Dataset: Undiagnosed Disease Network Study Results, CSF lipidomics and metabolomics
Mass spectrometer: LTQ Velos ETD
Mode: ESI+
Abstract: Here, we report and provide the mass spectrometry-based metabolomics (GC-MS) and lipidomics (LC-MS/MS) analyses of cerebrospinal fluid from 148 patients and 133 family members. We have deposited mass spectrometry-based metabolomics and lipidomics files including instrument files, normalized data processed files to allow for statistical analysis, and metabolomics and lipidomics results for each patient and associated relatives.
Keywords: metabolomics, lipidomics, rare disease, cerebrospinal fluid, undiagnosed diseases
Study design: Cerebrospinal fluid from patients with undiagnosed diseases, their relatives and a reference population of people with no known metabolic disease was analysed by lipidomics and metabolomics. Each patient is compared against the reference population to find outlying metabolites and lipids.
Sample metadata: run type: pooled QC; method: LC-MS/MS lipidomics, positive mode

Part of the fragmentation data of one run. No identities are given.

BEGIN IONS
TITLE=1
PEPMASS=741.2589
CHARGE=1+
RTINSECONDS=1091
146.982 6
162.956 100
184.073 11
226.236 3
246.040 3
395.911 3
398.004 3
434.241 4
444.218 7
501.662 3
557.454 4
558.466 6
667.461 3
682.457 50
END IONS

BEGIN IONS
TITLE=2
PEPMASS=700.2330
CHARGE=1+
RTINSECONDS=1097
149.044 7
207.034 4
223.064 19
225.042 9
237.080 5
266.999 20
281.051 32
285.010 23
299.062 21
341.018 27
355.070 100
359.028 20
371.100 7
429.089 6
END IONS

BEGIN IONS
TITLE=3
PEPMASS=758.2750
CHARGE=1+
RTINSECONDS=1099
149.045 13
184.073 15
207.033 6
221.084 9
223.064 15
225.043 10
266.999 16
281.051 29
285.010 25
299.061 16
341.018 66
355.070 100
359.028 38
429.089 21
END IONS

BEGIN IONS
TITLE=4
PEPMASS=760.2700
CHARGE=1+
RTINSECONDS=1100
149.045 25
184.073 34
223.064 24
281.051 40
285.010 25
341.017 62
342.018 26
343.016 60
355.070 87
356.070 51
357.068 100
359.029 34
361.026 42
431.087 25
END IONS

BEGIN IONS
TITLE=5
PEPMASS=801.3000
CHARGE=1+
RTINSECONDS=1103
409.280 16
455.366 24
508.557 16
541.356 20
547.673 26
548.552 18
583.965 21
634.779 18
724.565 32
727.424 26
741.562 87
743.067 31
776.951 20
783.393 100
END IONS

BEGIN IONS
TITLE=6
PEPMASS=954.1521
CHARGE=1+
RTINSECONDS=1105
147.066 27
149.045 66
221.084 27
281.051 20
326.966 16
344.976 18
400.985 33
460.951 42
534.970 40
594.937 57
654.904 54
668.956 25
728.923 100
742.973 22
END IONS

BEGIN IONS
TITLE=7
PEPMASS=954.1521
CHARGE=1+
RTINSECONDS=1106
817.058 10
831.076 13
847.067 5
905.112 100
919.208 10
921.080 25
937.047 11
END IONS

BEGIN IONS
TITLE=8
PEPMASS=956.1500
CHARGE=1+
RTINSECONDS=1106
147.065 27
149.045 72
221.084 21
400.984 18
460.950 17
462.947 18
536.968 26
595.933 16
596.935 42
656.901 42
670.956 16
729.920 22
730.921 100
744.975 23
END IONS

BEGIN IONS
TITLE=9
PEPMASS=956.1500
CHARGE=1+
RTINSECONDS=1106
819.130 9
833.070 15
849.093 6
906.247 9
907.122 100
921.115 14
923.041 25
938.563 4
939.194 10
END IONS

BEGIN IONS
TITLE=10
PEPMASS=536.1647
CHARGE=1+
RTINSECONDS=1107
147.066 16
149.045 42
167.056 4
221.085 14
223.064 10
239.095 3
281.051 100
299.062 56
326.966 13
341.018 16
344.976 14
359.029 9
415.037 47
503.108 3
END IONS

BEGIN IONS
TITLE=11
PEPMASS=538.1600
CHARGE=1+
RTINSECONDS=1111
147.066 27
149.045 65
151.042 16
221.084 16
281.051 87
282.052 41
283.048 100
299.061 50
300.062 23
301.059 57
328.963 15
343.015 21
346.974 18
417.034 82
END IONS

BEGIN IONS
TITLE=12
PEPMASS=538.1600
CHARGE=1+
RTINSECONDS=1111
281.083 8
282.100 4
283.054 11
505.079 39
520.235 6
521.142 100
521.779 2
END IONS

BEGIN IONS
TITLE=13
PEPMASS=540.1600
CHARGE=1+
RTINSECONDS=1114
147.066 19
149.045 50
151.041 33
281.051 27
282.051 27
283.048 100
284.049 35
285.045 39
299.061 17
301.059 58
302.060 21
303.056 23
417.034 23
419.033 67
END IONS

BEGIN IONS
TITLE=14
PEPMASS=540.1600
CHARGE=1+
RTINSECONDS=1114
281.049 2
282.072 3
283.036 10
284.044 4
285.052 4
506.264 3
507.081 34
522.253 6
523.116 100
END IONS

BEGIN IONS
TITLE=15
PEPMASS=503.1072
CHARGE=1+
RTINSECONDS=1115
147.066 37
149.045 94
167.055 9
221.084 30
239.095 7
281.051 100
299.061 56
326.966 32
341.018 24
344.976 36
359.028 14
399.004 2
415.036 54
END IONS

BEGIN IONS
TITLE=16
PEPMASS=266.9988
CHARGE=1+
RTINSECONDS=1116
142.181 60
145.104 100
177.077 63
204.858 69
214.015 63
248.185 71
END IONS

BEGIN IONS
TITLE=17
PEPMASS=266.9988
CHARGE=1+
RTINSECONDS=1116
123.070 46
149.108 15
152.011 13
169.164 32
176.159 14
179.178 31
188.963 14
191.069 12
193.199 30
195.221 14
207.118 19
213.096 19
225.104 12
249.260 100
END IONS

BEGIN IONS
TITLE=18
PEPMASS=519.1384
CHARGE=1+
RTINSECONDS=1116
147.066 20
149.045 50
167.056 4
221.084 15
223.064 6
225.044 4
239.098 4
281.051 100
299.062 51
326.966 20
341.018 12
344.976 22
359.029 8
415.037 22
END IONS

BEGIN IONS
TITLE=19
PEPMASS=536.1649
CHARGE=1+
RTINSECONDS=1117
147.066 17
149.045 42
167.055 4
221.084 13
223.064 9
225.043 3
239.095 3
281.051 100
299.062 56
326.966 14
341.018 15
344.976 14
359.029 9
415.036 46
END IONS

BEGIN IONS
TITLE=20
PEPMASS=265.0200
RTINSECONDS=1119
137.118 13
149.038 7
172.014 3
187.197 7
193.240 7
205.215 6
206.116 17
207.116 6
223.085 16
236.027 4
237.044 8
247.234 100
248.989 9
255.076 6
END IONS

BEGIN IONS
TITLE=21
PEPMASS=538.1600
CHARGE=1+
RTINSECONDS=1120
147.066 27
149.045 69
151.041 20
221.084 17
281.051 88
282.052 37
283.048 100
299.061 50
300.062 24
301.059 61
328.963 15
343.015 20
346.974 19
417.034 82
END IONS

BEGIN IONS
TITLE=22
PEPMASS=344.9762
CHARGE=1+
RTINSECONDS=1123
186.842 19
193.215 20
195.129 18
217.103 18
263.050 21
301.312 15
304.018 15
304.832 17
306.838 23
308.006 21
309.236 15
310.111 15
327.243 100
328.237 73
END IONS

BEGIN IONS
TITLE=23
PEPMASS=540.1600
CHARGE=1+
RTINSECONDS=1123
147.066 19
149.045 56
151.042 40
281.050 30
282.051 33
283.048 100
284.048 44
285.046 46
301.059 66
302.057 23
303.056 30
417.034 26
418.033 21
419.033 82
END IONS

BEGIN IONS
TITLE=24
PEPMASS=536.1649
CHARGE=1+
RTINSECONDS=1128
147.066 17
149.045 42
167.055 4
221.084 13
223.064 10
225.043 3
239.095 4
281.051 100
299.061 55
326.965 12
341.018 16
344.976 15
359.029 8
415.036 48
END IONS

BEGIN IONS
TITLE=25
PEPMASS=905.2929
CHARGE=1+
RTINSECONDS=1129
683.071 64
743.082 31
765.569 30
780.629 50
817.113 100
820.825 41
830.809 42
831.725 32
846.816 48
866.835 31
869.722 30
886.944 36
887.694 90
888.914 39
END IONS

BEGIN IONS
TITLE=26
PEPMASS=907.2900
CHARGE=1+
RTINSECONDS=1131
504.392 25
527.634 21
602.572 24
629.478 27
688.452 20
693.566 19
780.649 100
781.677 61
819.110 52
822.719 25
846.564 51
847.658 51
851.554 40
889.740 28
END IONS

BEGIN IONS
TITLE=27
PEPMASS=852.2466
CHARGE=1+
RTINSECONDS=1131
149.045 7
223.064 17
225.043 12
267.000 16
277.966 15
281.051 32
285.010 26
299.061 23
341.018 41
355.070 100
359.029 23
429.089 10
478.327 11
502.329 15
END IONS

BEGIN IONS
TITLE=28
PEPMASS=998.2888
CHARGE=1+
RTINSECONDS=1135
149.045 17
207.032 7
221.084 8
223.064 13
225.043 13
266.999 28
281.051 42
285.010 38
299.061 26
341.018 57
355.070 100
359.028 33
415.035 6
429.089 12
END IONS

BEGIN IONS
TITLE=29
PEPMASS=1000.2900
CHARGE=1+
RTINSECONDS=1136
149.045 23
207.033 15
266.999 24
281.051 50
282.052 14
285.010 47
299.062 28
341.018 65
342.019 30
343.016 23
355.069 100
356.070 45
357.067 48
359.028 33
END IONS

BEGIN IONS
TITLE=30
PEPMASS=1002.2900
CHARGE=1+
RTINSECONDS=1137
149.044 25
281.050 44
283.046 26
285.009 34
287.007 31
341.017 40
342.019 28
343.015 62
355.069 78
356.070 64
357.068 100
358.066 27
359.028 23
361.028 24
END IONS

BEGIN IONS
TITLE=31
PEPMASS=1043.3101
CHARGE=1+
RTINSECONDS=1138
599.128 68
781.884 65
786.543 100
873.899 18
907.310 57
980.656 92
983.469 47
1006.497 75
1031.221 60
END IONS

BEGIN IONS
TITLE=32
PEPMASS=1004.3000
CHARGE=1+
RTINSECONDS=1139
431.085 27
432.055 21
505.149 22
507.103 21
967.630 21
968.643 51
969.300 100
END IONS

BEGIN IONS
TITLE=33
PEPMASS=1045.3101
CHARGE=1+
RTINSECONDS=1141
742.545 3
806.639 9
883.887 2
894.421 4
906.151 5
925.249 2
960.392 6
972.192 4
986.427 5
987.342 6
994.078 100
999.471 10
1010.072 19
1028.348 3
END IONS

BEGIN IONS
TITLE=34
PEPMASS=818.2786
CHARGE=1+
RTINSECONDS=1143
281.092 16
355.147 15
371.117 14
429.149 31
445.193 6
478.366 5
503.117 71
519.253 8
739.898 4
741.121 100
757.680 4
758.595 13
759.625 15
800.664 8
END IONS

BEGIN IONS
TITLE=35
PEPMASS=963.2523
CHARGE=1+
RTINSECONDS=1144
281.080 40
429.122 70
503.094 45
680.366 40
780.515 48
806.652 62
830.806 55
842.459 44
881.529 51
904.546 100
905.705 75
927.472 70
945.844 92
946.891 67
END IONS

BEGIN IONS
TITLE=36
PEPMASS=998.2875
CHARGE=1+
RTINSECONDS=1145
149.045 18
207.033 7
221.085 6
223.064 11
225.043 12
266.999 22
281.051 39
285.010 39
299.062 21
341.018 57
355.070 100
359.029 35
415.035 8
429.087 13
END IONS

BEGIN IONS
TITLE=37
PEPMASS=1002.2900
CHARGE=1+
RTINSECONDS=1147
225.048 27
267.000 35
281.051 49
285.008 44
299.063 37
301.065 30
341.017 50
342.019 43
343.016 29
355.071 97
356.070 65
357.067 100
359.034 42
361.026 47
END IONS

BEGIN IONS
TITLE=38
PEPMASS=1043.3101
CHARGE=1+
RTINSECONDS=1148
232.000 57
787.696 44
806.608 54
839.691 48
843.263 32
850.944 53
874.595 36
942.781 48
958.606 65
977.806 100
983.221 61
1007.105 35
1010.846 30
1025.888 39
END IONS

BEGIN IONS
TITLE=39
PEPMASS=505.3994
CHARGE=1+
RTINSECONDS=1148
114.962 20
147.065 34
149.045 100
184.802 28
199.132 25
221.085 22
250.287 25
281.051 54
283.047 32
299.062 38
322.881 24
334.268 23
417.044 28
469.531 22
END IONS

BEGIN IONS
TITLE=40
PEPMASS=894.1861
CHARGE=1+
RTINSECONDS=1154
147.066 23
149.045 62
221.084 39
225.043 11
239.095 7
281.051 19
299.060 11
341.019 6
400.986 15
460.951 26
534.970 39
594.937 58
608.986 10
668.955 100
END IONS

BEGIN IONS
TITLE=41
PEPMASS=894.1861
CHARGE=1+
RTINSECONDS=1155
757.065 7
845.129 34
857.669 2
859.143 100
859.792 2
861.101 16
875.923 3
877.145 58
END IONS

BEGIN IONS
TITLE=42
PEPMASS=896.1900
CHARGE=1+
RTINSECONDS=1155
147.066 30
149.045 73
221.085 33
239.095 12
281.051 15
462.952 15
534.971 15
536.966 33
594.941 16
595.935 25
596.936 57
668.952 15
669.949 22
670.954 100
END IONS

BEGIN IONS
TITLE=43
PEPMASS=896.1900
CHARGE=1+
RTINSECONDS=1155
759.146 6
846.247 3
847.151 32
861.104 100
861.792 3
863.086 16
878.255 7
879.171 52
END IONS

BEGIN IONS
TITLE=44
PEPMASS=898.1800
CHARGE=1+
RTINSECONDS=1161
761.046 5
768.678 2
775.103 5
789.175 2
790.286 4
791.102 13
849.048 33
863.079 94
865.099 15
879.582 5
881.065 100
882.213 3
END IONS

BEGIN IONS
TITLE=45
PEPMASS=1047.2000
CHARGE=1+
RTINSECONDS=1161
806.628 8
807.646 8
893.425 5
907.234 7
908.213 6
962.471 8
988.475 5
989.520 4
995.517 25
996.135 100
1002.708 3
1010.789 5
1011.997 61
1029.588 5
END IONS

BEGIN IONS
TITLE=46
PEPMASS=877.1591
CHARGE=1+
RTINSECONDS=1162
451.088 15
478.358 19
509.265 35
756.953 31
771.076 100
787.017 85
788.931 31
789.911 17
806.540 16
840.566 53
841.574 42
845.094 47
858.493 16
859.282 90
END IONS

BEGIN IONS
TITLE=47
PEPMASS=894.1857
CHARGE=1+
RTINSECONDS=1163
756.982 3
771.081 13
787.021 33
808.624 2
845.047 15
859.064 34
861.035 6
875.884 10
877.013 100
877.735 5
END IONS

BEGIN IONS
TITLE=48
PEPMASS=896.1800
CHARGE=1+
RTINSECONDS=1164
772.246 3
773.107 13
787.156 3
788.333 4
789.206 29
847.114 9
861.166 26
863.215 7
877.420 4
878.981 100
879.878 5
END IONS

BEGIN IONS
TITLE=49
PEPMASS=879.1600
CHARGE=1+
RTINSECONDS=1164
181.025 5
204.980 3
245.095 3
300.041 4
313.119 10
369.182 19
391.225 18
557.204 22
579.380 100
613.269 50
669.338 25
790.892 5
824.999 3
850.323 3
END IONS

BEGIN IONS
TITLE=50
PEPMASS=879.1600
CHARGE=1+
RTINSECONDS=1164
579.365 100
580.036 3
613.334 7
669.330 24
772.330 3
773.137 11
789.167 10
823.482 27
847.123 4
861.180 9
END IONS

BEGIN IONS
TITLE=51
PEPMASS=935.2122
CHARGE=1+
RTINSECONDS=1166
806.629 100
807.649 78
814.736 22
834.973 20
845.197 20
847.118 27
849.603 28
850.547 33
875.583 34
876.851 25
877.773 27
898.508 24
916.614 28
917.626 22
END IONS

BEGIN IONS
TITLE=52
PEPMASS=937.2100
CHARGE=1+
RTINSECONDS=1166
768.621 9
806.649 11
807.493 11
849.309 9
852.749 9
856.738 21
857.729 9
876.644 7
877.739 7
879.411 100
880.021 10
909.716 7
919.145 8
919.753 7
END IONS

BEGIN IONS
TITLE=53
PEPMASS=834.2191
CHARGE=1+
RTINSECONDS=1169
146.982 10
149.045 5
184.073 100
223.064 21
225.043 9
266.999 14
281.051 31
285.010 20
299.062 19
341.018 19
355.070 74
359.029 11
429.089 7
650.519 9
END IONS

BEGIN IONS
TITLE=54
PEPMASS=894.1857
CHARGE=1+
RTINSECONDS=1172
757.033 4
771.106 17
787.026 41
808.638 3
833.688 2
834.665 2
845.048 16
859.214 7
861.064 9
875.586 6
877.022 100
877.974 3
END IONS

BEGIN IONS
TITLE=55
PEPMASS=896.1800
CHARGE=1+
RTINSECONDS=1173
759.078 4
773.096 14
787.197 3
788.954 32
789.559 4
835.620 5
845.958 4
847.019 20
860.590 3
861.340 7
863.073 13
877.559 9
878.952 100
879.877 3
END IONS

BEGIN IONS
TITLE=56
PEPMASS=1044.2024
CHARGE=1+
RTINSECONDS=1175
906.076 12
922.130 22
937.277 9
938.202 18
960.424 10
985.647 7
986.642 9
993.521 8
994.182 41
996.126 7
1009.464 46
1010.118 100
1027.135 9
1028.263 13
END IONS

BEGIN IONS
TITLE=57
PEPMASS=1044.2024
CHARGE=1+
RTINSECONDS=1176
905.114 20
921.140 14
936.959 25
959.629 6
984.553 12
985.608 9
986.681 15
993.151 71
1006.304 11
1006.957 7
1008.613 53
1009.269 100
1025.626 13
1026.936 20
END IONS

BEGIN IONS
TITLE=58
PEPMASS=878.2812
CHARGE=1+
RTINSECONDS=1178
149.044 9
221.084 12
225.042 7
251.091 6
266.998 19
281.052 35
285.010 24
299.061 14
341.018 50
355.070 100
359.028 26
429.091 7
754.622 5
781.781 6
END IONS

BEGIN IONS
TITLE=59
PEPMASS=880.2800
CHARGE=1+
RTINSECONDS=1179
355.042 32
356.026 15
357.024 21
429.080 5
431.095 7
445.093 7
447.153 7
503.114 8
504.109 7
505.120 8
578.219 6
579.138 7
815.622 6
817.012 100
END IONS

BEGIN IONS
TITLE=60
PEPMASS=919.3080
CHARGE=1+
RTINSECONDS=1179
757.054 28
800.510 20
830.094 14
831.169 71
832.926 21
833.602 83
834.586 50
859.493 18
860.842 20
861.776 21
862.488 100
863.362 34
883.630 15
901.661 29
END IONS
